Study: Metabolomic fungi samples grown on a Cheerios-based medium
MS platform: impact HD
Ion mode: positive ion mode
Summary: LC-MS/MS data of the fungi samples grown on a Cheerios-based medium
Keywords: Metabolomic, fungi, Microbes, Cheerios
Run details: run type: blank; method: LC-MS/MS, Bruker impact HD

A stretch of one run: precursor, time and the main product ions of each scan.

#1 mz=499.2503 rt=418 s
121.063   21%
123.040   100%
137.056   32%
138.061   15%
164.080   24%
177.087   25%
179.066   39%
179.102   32%
181.082   45%
183.062   18%
193.084   26%
195.097   40%
197.079   36%
209.078   30%
211.092   18%
223.092   27%
235.129   37%
237.109   56%
239.121   24%
251.124   44%
253.106   27%
253.139   18%
255.119   33%
267.119   22%
279.120   20%
283.114   17%
293.172   17%
295.152   42%
297.125   17%
309.167   20%
311.146   29%
337.167   16%
369.190   35%
497.236   27%
497.271   20%
499.254   24%

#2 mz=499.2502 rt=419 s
121.060   20%
123.040   100%
123.078   19%
124.046   24%
137.055   46%
153.052   14%
163.071   18%
164.078   18%
177.086   18%
179.068   29%
179.103   16%
181.083   97%
193.080   35%
195.096   46%
197.077   29%
209.078   42%
221.114   24%
223.091   48%
235.129   28%
237.108   66%
237.142   16%
239.090   18%
239.125   15%
251.086   29%
251.124   39%
253.104   22%
253.138   20%
255.121   48%
267.122   26%
281.139   15%
295.149   35%
309.167   29%
311.144   18%
369.185   15%
497.271   18%
499.248   31%

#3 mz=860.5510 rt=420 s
123.041   16%
137.057   6%
181.081   6%
195.098   12%
197.080   7%
211.090   6%
223.092   6%
235.127   7%
237.108   7%
239.086   4%
251.124   4%
253.104   5%
255.120   9%
267.118   7%
283.117   4%
311.144   6%
313.161   6%
325.162   6%
327.172   4%
341.158   5%
365.191   4%
367.167   4%
385.188   5%
399.193   4%
415.179   6%
425.214   7%
427.230   4%
441.207   5%
443.227   5%
457.206   4%
471.224   5%
483.251   7%
804.501   4%
857.438   4%
858.538   12%
860.550   100%

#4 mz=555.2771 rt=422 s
121.061   28%
123.039   100%
137.056   39%
177.086   18%
179.067   33%
179.105   26%
181.083   75%
183.060   19%
193.083   19%
195.098   44%
197.078   30%
207.098   23%
209.077   41%
209.117   17%
223.091   33%
237.108   58%
239.123   17%
251.125   52%
253.104   31%
255.119   28%
267.121   19%
279.119   25%
281.134   23%
293.136   18%
295.113   21%
295.153   30%
297.129   19%
309.130   20%
309.163   34%
311.146   37%
313.162   25%
325.162   19%
329.161   18%
337.159   18%
341.155   17%
553.290   24%

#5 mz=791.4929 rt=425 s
123.040   1%
137.054   1%
181.081   1%
195.097   1%
197.075   1%
209.077   1%
237.108   1%
267.120   1%
329.158   1%
385.184   1%
735.430   4%
736.432   2%
791.493   100%

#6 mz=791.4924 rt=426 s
123.041   1%
137.056   1%
181.083   1%
197.079   1%
209.075   1%
237.109   1%
255.119   1%
661.358   1%
735.429   5%
736.433   2%
737.437   1%
791.492   100%

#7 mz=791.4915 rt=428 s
123.040   2%
137.055   2%
179.105   1%
181.082   1%
183.060   1%
193.082   1%
195.098   1%
197.077   2%
209.077   2%
211.092   1%
223.092   1%
235.131   1%
237.108   1%
251.126   1%
253.104   1%
255.119   1%
267.116   1%
269.133   1%
281.139   1%
283.116   1%
293.134   1%
295.153   1%
329.157   1%
353.153   1%
367.173   1%
369.185   1%
387.199   1%
399.196   1%
403.193   1%
411.199   1%
419.191   1%
483.246   1%
661.354   1%
735.430   5%
736.430   2%
791.492   100%

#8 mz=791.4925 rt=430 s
121.060   1%
123.039   2%
137.057   3%
179.103   1%
181.080   2%
183.060   1%
193.083   1%
195.099   2%
197.079   3%
209.077   2%
211.095   1%
221.115   1%
223.093   2%
237.108   1%
251.123   1%
253.104   1%
255.120   2%
267.118   1%
283.110   1%
293.137   1%
295.151   1%
311.143   1%
313.164   1%
329.156   1%
369.188   1%
371.195   1%
387.202   2%
399.177   1%
415.195   1%
661.359   2%
735.422   5%
736.436   2%
789.426   1%
789.579   1%
789.618   1%
791.491   100%

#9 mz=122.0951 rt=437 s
77.038   3%
79.053   19%
81.069   5%
95.049   9%
105.045   6%
106.063   46%
107.071   36%
108.072   4%
120.078   15%
122.095   100%

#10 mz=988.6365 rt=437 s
123.041   4%
137.055   2%
181.080   2%
193.082   1%
209.078   5%
211.091   2%
235.132   2%
251.117   1%
253.103   2%
255.125   1%
267.123   2%
295.116   2%
295.149   2%
311.148   1%
325.159   2%
351.183   1%
367.169   1%
369.187   1%
395.204   1%
423.200   1%
441.211   1%
443.227   1%
457.241   2%
459.220   2%
483.256   1%
499.254   1%
513.265   1%
515.245   2%
527.241   1%
555.290   1%
556.284   1%
557.273   1%
932.577   2%
985.534   1%
986.620   22%
988.635   100%

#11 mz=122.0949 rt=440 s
65.036   2%
66.045   2%
77.038   7%
79.053   18%
80.059   3%
81.069   6%
92.047   2%
94.062   2%
95.049   6%
105.043   16%
106.045   3%
106.064   21%
107.071   21%
120.078   11%
122.095   100%

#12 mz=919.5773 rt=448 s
123.040   2%
137.055   2%
181.081   2%
197.077   2%
211.091   1%
225.073   1%
235.130   1%
237.110   2%
253.106   1%
253.139   1%
255.120   1%
267.119   1%
279.121   1%
283.114   1%
295.151   1%
309.164   1%
323.146   1%
325.165   1%
367.172   1%
369.184   1%
405.156   1%
425.207   1%
443.226   1%
459.224   1%
471.225   1%
473.234   1%
483.228   1%
499.263   1%
501.245   1%
515.241   1%
517.223   1%
517.266   1%
863.507   2%
864.507   1%
917.443   1%
919.578   100%

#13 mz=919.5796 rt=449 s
123.040   1%
137.056   1%
138.065   1%
181.085   2%
193.086   1%
195.098   2%
197.078   1%
209.076   2%
211.091   1%
223.093   1%
235.132   1%
237.108   1%
253.105   2%
253.145   1%
255.120   2%
293.173   1%
295.154   1%
309.170   1%
311.143   1%
339.167   1%
353.200   1%
355.172   1%
365.192   1%
381.185   1%
383.210   1%
397.184   1%
427.227   1%
441.215   1%
443.228   1%
461.235   1%
501.265   1%
557.266   1%
863.534   1%
864.521   2%
917.431   1%
919.578   100%

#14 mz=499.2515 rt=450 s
121.061   43%
123.041   100%
123.079   27%
137.057   40%
139.071   20%
163.074   23%
164.077   21%
165.051   24%
165.089   21%
177.086   20%
179.067   40%
179.104   24%
181.084   64%
183.061   36%
193.082   40%
195.098   76%
197.077   32%
209.077   37%
223.092   28%
235.130   19%
237.109   73%
239.086   31%
239.121   21%
249.112   18%
251.088   21%
251.121   36%
253.105   44%
255.118   67%
267.120   29%
283.114   22%
293.172   30%
295.151   34%
311.146   26%
369.187   29%
497.236   27%
499.255   36%

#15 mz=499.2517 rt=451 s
121.062   23%
123.040   98%
137.055   50%
138.062   23%
164.078   29%
165.050   27%
177.089   34%
179.066   29%
179.104   24%
180.073   21%
181.083   100%
183.064   33%
193.083   28%
195.098   50%
197.076   39%
209.078   26%
211.090   21%
221.115   25%
223.095   40%
237.110   80%
238.113   21%
239.086   29%
239.125   18%
251.125   37%
253.107   23%
253.139   19%
255.119   47%
267.119   24%
269.133   24%
293.139   21%
295.150   43%
307.150   19%
309.129   25%
309.167   25%
325.157   22%
497.258   26%

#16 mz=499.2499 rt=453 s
121.060   34%
123.040   100%
124.047   23%
137.057   57%
138.064   15%
164.079   19%
165.087   16%
177.087   24%
179.066   56%
179.105   22%
181.084   80%
183.061   15%
193.081   30%
195.098   57%
197.078   30%
209.080   36%
211.094   20%
221.115   20%
223.094   61%
235.096   20%
235.131   24%
237.108   69%
239.128   16%
251.123   25%
253.104   34%
253.140   21%
255.121   65%
265.103   16%
267.117   24%
293.174   25%
295.150   37%
309.169   23%
311.147   19%
369.189   40%
497.240   15%
499.250   18%

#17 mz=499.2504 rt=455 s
121.060   25%
123.040   100%
123.080   22%
137.056   43%
165.050   33%
177.088   27%
179.066   41%
179.104   18%
181.047   23%
181.083   56%
183.062   26%
193.084   52%
195.099   62%
197.076   40%
207.098   18%
209.078   42%
219.097   19%
223.091   32%
235.130   38%
237.108   62%
251.089   28%
251.126   22%
253.105   29%
255.119   46%
267.116   21%
283.112   17%
295.116   19%
295.153   42%
309.133   19%
309.167   32%
311.146   20%
325.166   19%
369.189   26%
497.236   20%
497.278   23%
499.247   34%

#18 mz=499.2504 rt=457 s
121.061   23%
122.094   17%
123.040   100%
137.057   29%
138.061   12%
139.074   18%
163.075   24%
179.067   26%
179.104   16%
181.082   63%
183.059   14%
193.082   35%
195.097   45%
197.076   33%
209.077   35%
221.114   13%
223.092   20%
235.129   30%
237.108   59%
239.124   23%
251.128   25%
253.104   35%
253.139   34%
255.120   43%
267.120   21%
271.118   12%
293.135   15%
293.168   13%
295.154   31%
307.152   14%
309.168   24%
311.152   14%
313.158   13%
369.191   16%
497.237   13%
497.271   22%

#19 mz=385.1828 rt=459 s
95.044   13%
97.063   9%
99.044   8%
121.061   50%
123.039   100%
137.056   24%
138.063   20%
139.073   6%
164.080   16%
165.052   12%
165.086   6%
167.030   6%
179.067   23%
179.101   11%
180.068   7%
181.082   27%
183.060   47%
191.065   10%
193.078   10%
194.086   7%
195.097   16%
197.076   15%
209.076   9%
221.114   7%
223.091   11%
237.107   16%
238.107   6%
251.087   11%
253.102   8%
253.136   7%
255.119   93%
256.120   17%
267.116   7%
311.151   11%
383.230   8%
385.188   11%

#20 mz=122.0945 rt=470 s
77.037   4%
78.036   2%
79.053   8%
81.068   2%
91.051   2%
95.044   2%
105.042   7%
106.063   22%
107.071   26%
120.079   7%
122.095   100%

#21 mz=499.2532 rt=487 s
121.061   20%
123.040   100%
125.020   17%
137.056   23%
163.072   19%
177.092   17%
179.071   30%
179.105   18%
181.083   58%
182.086   14%
193.084   24%
195.100   49%
197.078   28%
209.077   53%
211.095   13%
221.080   12%
223.092   42%
237.109   68%
239.087   15%
251.123   15%
253.105   22%
253.141   16%
255.122   33%
267.123   25%
277.141   14%
293.137   15%
295.152   26%
297.131   12%
309.132   17%
309.170   30%
325.160   19%
365.201   13%
367.174   18%
497.236   20%
497.277   36%
499.254   19%

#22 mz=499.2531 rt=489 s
121.060   42%
123.041   100%
137.057   93%
163.073   27%
165.052   36%
177.089   21%
179.070   49%
179.105   32%
181.082   95%
183.065   27%
191.068   39%
193.084   27%
195.099   48%
197.078   54%
207.096   20%
209.078   71%
221.113   48%
223.095   51%
235.134   54%
237.110   70%
237.147   21%
251.124   47%
251.162   21%
253.106   32%
253.141   29%
255.119   50%
267.120   29%
279.120   30%
293.139   31%
295.152   53%
325.164   30%
353.197   22%
369.195   29%
497.245   31%
497.272   30%
499.252   45%

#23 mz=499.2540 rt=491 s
121.061   21%
123.040   100%
124.047   14%
137.058   43%
177.087   13%
179.067   15%
179.105   21%
181.083   60%
183.062   23%
193.084   16%
195.098   53%
197.081   27%
207.097   13%
209.076   31%
211.093   16%
223.094   24%
235.130   36%
237.110   55%
237.148   13%
239.089   12%
251.096   13%
251.125   24%
253.106   19%
253.141   15%
255.122   35%
267.120   27%
281.138   18%
293.137   19%
293.171   17%
295.154   35%
309.133   16%
309.168   17%
367.177   13%
369.185   17%
497.264   18%
499.254   15%

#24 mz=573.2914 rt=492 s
123.041   100%
137.055   62%
138.063   20%
165.051   20%
181.083   74%
183.063   19%
193.084   16%
195.097   41%
197.078   32%
209.076   37%
211.092   24%
221.114   25%
223.093   26%
235.131   23%
237.108   42%
251.125   51%
253.103   31%
253.142   23%
255.120   88%
267.122   30%
269.135   24%
283.114   22%
293.176   19%
295.150   22%
296.155   22%
307.158   17%
309.169   29%
311.147   36%
313.163   27%
327.142   19%
329.155   53%
381.186   21%
383.165   18%
383.203   18%
571.472   30%
573.299   27%

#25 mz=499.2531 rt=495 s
121.063   18%
123.041   100%
137.056   55%
163.073   19%
165.087   14%
177.087   17%
179.068   32%
179.106   15%
181.082   57%
183.063   27%
193.082   21%
195.100   45%
197.077   36%
209.078   34%
223.096   39%
235.131   49%
237.109   36%
239.090   15%
251.121   20%
253.107   26%
253.140   20%
255.119   48%
265.107   14%
267.121   25%
269.136   16%
277.139   14%
283.112   20%
293.175   25%
295.153   63%
307.152   18%
309.167   24%
325.156   14%
367.174   19%
369.191   34%
497.272   30%
499.258   20%

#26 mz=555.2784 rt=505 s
121.061   21%
122.095   16%
123.041   100%
137.056   35%
163.074   20%
165.053   27%
179.065   26%
179.103   20%
181.083   40%
183.060   18%
193.082   30%
195.099   62%
197.077   20%
209.078   34%
211.094   18%
221.115   25%
223.095   29%
235.129   21%
237.111   77%
239.123   19%
251.089   22%
251.128   28%
253.105   23%
253.140   16%
255.121   19%
281.136   22%
293.139   17%
295.152   43%
297.130   22%
309.128   17%
311.146   31%
313.171   18%
325.164   19%
351.176   16%
553.270   24%
555.271   21%

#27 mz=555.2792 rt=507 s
121.061   14%
123.042   100%
137.056   35%
163.071   19%
177.087   13%
179.069   21%
181.083   74%
191.070   17%
195.099   53%
197.077   34%
207.099   14%
209.077   25%
211.095   22%
221.116   20%
223.095   15%
235.130   18%
237.111   56%
239.089   17%
251.092   13%
251.125   27%
253.106   19%
253.143   13%
255.120   25%
267.121   23%
283.114   16%
295.114   21%
295.150   19%
309.171   19%
311.147   21%
312.153   13%
313.163   13%
325.157   23%
553.263   17%
553.310   21%
553.481   19%
555.274   17%

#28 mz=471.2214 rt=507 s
123.040   95%
137.057   24%
153.051   18%
165.052   30%
177.092   18%
179.067   31%
181.083   59%
182.088   30%
193.082   39%
197.079   36%
207.100   34%
209.077   100%
210.083   16%
221.115   15%
223.094   61%
225.069   17%
237.105   40%
237.144   22%
239.087   19%
249.107   15%
251.090   22%
251.123   29%
255.117   32%
263.123   16%
265.107   37%
267.119   50%
279.124   26%
279.157   16%
281.142   24%
283.119   33%
297.129   21%
325.160   23%
339.173   16%
469.241   25%
469.368   15%
471.218   28%

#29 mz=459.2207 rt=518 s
109.099   5%
121.062   6%
123.040   54%
137.056   25%
138.061   13%
141.052   5%
164.079   6%
179.066   19%
179.103   9%
181.081   27%
182.089   7%
183.062   15%
193.083   11%
195.099   18%
197.078   30%
209.080   12%
211.092   13%
239.086   10%
251.125   7%
255.121   32%
265.143   7%
267.122   14%
269.134   12%
279.155   5%
281.135   5%
283.112   5%
325.156   6%
329.160   9%
343.170   6%
371.167   5%
373.231   5%
401.308   7%
403.272   7%
403.324   6%
457.238   12%
457.351   100%

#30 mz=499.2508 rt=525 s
121.060   16%
123.040   100%
124.047   19%
137.057   48%
164.082   21%
179.067   30%
179.102   16%
181.083   59%
183.064   35%
191.067   21%
193.082   32%
195.100   59%
196.100   13%
197.076   37%
209.079   41%
211.094   15%
221.116   22%
223.096   44%
235.131   28%
237.109   42%
251.086   13%
251.125   22%
251.159   15%
253.104   24%
253.141   29%
255.117   75%
267.121   16%
281.137   18%
283.117   19%
293.169   18%
295.151   38%
309.168   23%
325.127   17%
367.174   20%
497.277   19%
499.249   36%

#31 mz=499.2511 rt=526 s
121.060   19%
123.040   100%
137.057   37%
138.061   20%
139.073   15%
163.071   22%
179.065   29%
179.104   20%
181.083   80%
183.062   22%
193.083   37%
195.098   49%
197.078   27%
209.076   20%
221.113   26%
223.094   38%
235.131   27%
237.108   55%
238.119   13%
239.090   14%
251.126   20%
253.138   28%
255.120   65%
256.125   15%
263.124   14%
293.168   13%
295.152   47%
307.147   15%
309.167   30%
311.142   17%
325.161   16%
351.179   14%
367.174   17%
497.238   20%
497.271   34%
499.250   25%

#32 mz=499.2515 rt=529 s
121.061   56%
123.040   95%
137.056   58%
163.072   29%
179.069   42%
179.101   27%
181.083   100%
183.062   38%
195.097   93%
197.078   40%
209.076   60%
211.093   25%
221.113   29%
223.093   50%
235.131   32%
237.110   80%
237.149   22%
239.087   26%
239.124   37%
251.125   58%
253.105   43%
253.141   36%
255.119   54%
263.125   19%
267.122   21%
271.119   21%
279.157   20%
281.102   19%
293.142   19%
295.152   65%
309.169   34%
313.163   22%
325.157   31%
369.191   39%
497.274   33%
499.252   30%

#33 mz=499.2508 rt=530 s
121.061   34%
123.041   96%
137.057   44%
163.073   19%
177.086   45%
179.067   45%
179.104   20%
181.082   100%
182.088   19%
183.065   23%
193.083   37%
195.099   53%
197.077   34%
205.080   23%
209.077   39%
221.115   27%
223.093   55%
235.130   27%
237.110   78%
251.128   31%
253.101   33%
253.139   18%
255.119   47%
267.121   30%
269.136   27%
281.136   21%
295.119   19%
295.154   54%
307.151   21%
309.167   25%
311.146   19%
313.162   22%
369.180   19%
497.225   19%
497.270   22%
499.249   29%

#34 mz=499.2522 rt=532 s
121.060   36%
123.041   100%
137.056   38%
138.061   17%
163.072   23%
164.081   17%
179.067   28%
179.103   15%
181.081   58%
183.064   20%
193.082   16%
195.099   44%
197.076   30%
207.099   14%
209.078   55%
211.090   17%
221.116   20%
223.092   38%
235.092   22%
235.129   29%
237.108   61%
239.087   17%
251.128   15%
253.103   19%
253.140   25%
255.122   25%
279.154   13%
283.114   16%
293.170   15%
295.151   40%
309.131   21%
309.164   26%
311.146   17%
367.170   20%
497.267   20%
499.253   25%

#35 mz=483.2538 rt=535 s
121.060   30%
122.095   23%
123.040   100%
137.056   43%
138.063   17%
163.073   19%
164.078   34%
165.051   22%
177.086   31%
179.065   45%
179.104   18%
181.083   65%
183.062   23%
193.085   34%
195.098   45%
197.076   25%
209.079   33%
221.115   25%
223.093   36%
225.073   18%
235.127   21%
237.108   91%
238.110   20%
251.122   22%
277.139   24%
281.138   16%
291.160   19%
293.136   32%
293.177   21%
295.150   24%
309.131   26%
325.161   17%
351.179   26%
481.242   22%
481.270   22%
483.251   28%

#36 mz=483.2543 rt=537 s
121.061   39%
122.097   29%
123.041   86%
124.045   21%
137.055   30%
139.073   19%
163.069   22%
165.054   19%
179.069   27%
179.104   29%
181.084   87%
183.060   20%
193.083   41%
195.097   70%
197.079   24%
209.080   56%
221.116   24%
223.093   52%
235.133   61%
237.109   100%
239.091   25%
239.124   23%
251.125   27%
253.103   25%
253.139   24%
255.123   22%
267.123   32%
281.133   18%
293.170   20%
295.149   70%
337.164   21%
351.180   19%
353.192   27%
481.240   19%
481.277   37%
483.252   28%

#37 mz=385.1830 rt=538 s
95.046   7%
121.060   42%
123.040   57%
124.045   5%
125.017   15%
137.054   17%
163.071   9%
164.078   17%
165.050   12%
179.065   11%
179.100   15%
181.081   34%
182.088   11%
183.063   54%
191.106   5%
193.083   8%
195.097   13%
197.075   30%
197.113   7%
209.077   15%
223.092   18%
225.072   9%
237.110   22%
239.088   8%
251.124   11%
253.104   16%
255.121   100%
256.122   15%
281.145   5%
295.145   10%
296.156   8%
309.128   6%
311.146   9%
383.171   6%
383.200   10%
385.183   16%

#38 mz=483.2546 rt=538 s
121.062   20%
123.040   100%
124.046   39%
137.057   33%
140.080   18%
165.049   44%
177.088   19%
179.068   34%
181.082   83%
182.088   26%
183.063   24%
193.081   30%
195.098   34%
197.074   33%
207.100   27%
209.075   33%
221.112   23%
223.092   33%
235.127   34%
237.110   90%
251.125   40%
253.104   44%
255.120   31%
267.121   23%
277.139   36%
283.111   19%
291.157   25%
293.139   36%
293.167   23%
295.150   64%
297.128   24%
309.166   26%
311.185   22%
351.177   53%
353.195   22%
481.249   26%

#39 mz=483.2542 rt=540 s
121.060   31%
122.094   20%
123.040   100%
137.056   22%
163.071   15%
164.080   16%
165.050   25%
179.067   15%
181.083   36%
183.062   16%
193.081   26%
195.098   47%
197.076   18%
205.083   17%
207.098   20%
209.077   30%
209.115   16%
221.115   25%
223.091   33%
235.130   21%
237.109   66%
249.112   19%
251.091   17%
251.125   26%
253.102   17%
253.140   16%
255.123   28%
267.123   15%
277.141   29%
295.149   39%
311.149   20%
351.177   24%
353.190   24%
481.240   16%
481.281   18%
483.255   20%

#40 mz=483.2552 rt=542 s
121.061   16%
122.094   19%
123.040   100%
135.040   13%
137.057   37%
163.072   13%
177.087   21%
179.068   31%
181.083   44%
183.063   15%
193.084   14%
195.098   27%
197.077   21%
207.099   18%
209.076   38%
211.094   12%
221.114   14%
223.094   39%
235.128   35%
237.109   51%
251.123   27%
253.102   17%
253.142   20%
255.118   18%
277.139   13%
279.117   13%
283.118   14%
291.157   24%
293.135   14%
295.150   19%
309.168   15%
325.159   13%
351.183   16%
353.192   24%
481.243   22%
483.251   22%
